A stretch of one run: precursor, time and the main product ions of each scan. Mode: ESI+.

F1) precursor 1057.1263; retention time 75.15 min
982.442/6%
997.338/11%
999.339/10%
1021.352/15%
1022.447/12%
1025.397/13%
1027.545/7%
1038.398/6%
1039.392/100%
1040.257/22%

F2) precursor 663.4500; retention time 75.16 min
551.494/14%
607.563/100%
644.873/5%
645.864/4%

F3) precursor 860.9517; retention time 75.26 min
184.073/7%
282.316/5%
296.331/2%
300.326/32%
328.357/3%
338.378/4%
352.393/2%
356.389/23%
842.939/6%
860.952/100%

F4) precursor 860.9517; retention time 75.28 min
592.913/4%
803.024/5%
842.418/24%
843.290/58%
844.158/100%

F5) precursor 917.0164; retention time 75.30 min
804.190/5%
857.190/13%
859.206/5%
872.153/5%
881.120/8%
882.209/14%
887.483/5%
898.496/21%
899.288/84%
900.215/100%

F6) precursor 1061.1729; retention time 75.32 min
123.117/11%
184.073/100%
185.078/13%
305.774/8%
470.253/7%
604.775/8%
608.660/8%
787.589/8%
857.183/8%
1048.136/7%

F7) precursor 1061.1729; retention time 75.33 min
1006.242/5%
1025.393/10%
1026.364/6%
1042.794/11%
1043.435/100%
1044.514/5%

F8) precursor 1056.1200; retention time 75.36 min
803.750/7%
996.163/5%
999.349/6%
1000.378/12%
1020.447/11%
1021.377/8%
1037.474/17%
1038.393/100%
1039.407/13%

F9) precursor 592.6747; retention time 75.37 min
591.664/56%
592.341/1%
592.385/1%
592.430/1%
592.471/1%
592.514/1%
592.674/100%
592.823/1%
592.865/1%
592.906/1%

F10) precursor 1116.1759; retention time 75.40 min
512.548/14%
861.324/34%
865.133/15%
893.446/15%
1027.495/19%
1061.489/56%
1080.804/15%
1085.595/18%
1099.396/100%
1100.392/14%

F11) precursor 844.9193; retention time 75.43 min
184.073/11%
185.077/1%
844.921/100%

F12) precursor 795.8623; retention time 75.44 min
132.138/16%
352.394/13%
646.722/6%
664.732/100%
795.852/6%

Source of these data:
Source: Homo sapiens
Mass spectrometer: LTQ Orbitrap Velos
Study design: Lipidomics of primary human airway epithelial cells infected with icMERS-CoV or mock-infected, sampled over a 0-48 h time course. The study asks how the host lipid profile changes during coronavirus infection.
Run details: treatment: icMERS-CoV infection; time: 24 h; method: lipidomics LC-MS/MS positive mode, HSS T3 column, LTQ Orbitrap Velos; material: primary human airway epithelial cells
Study: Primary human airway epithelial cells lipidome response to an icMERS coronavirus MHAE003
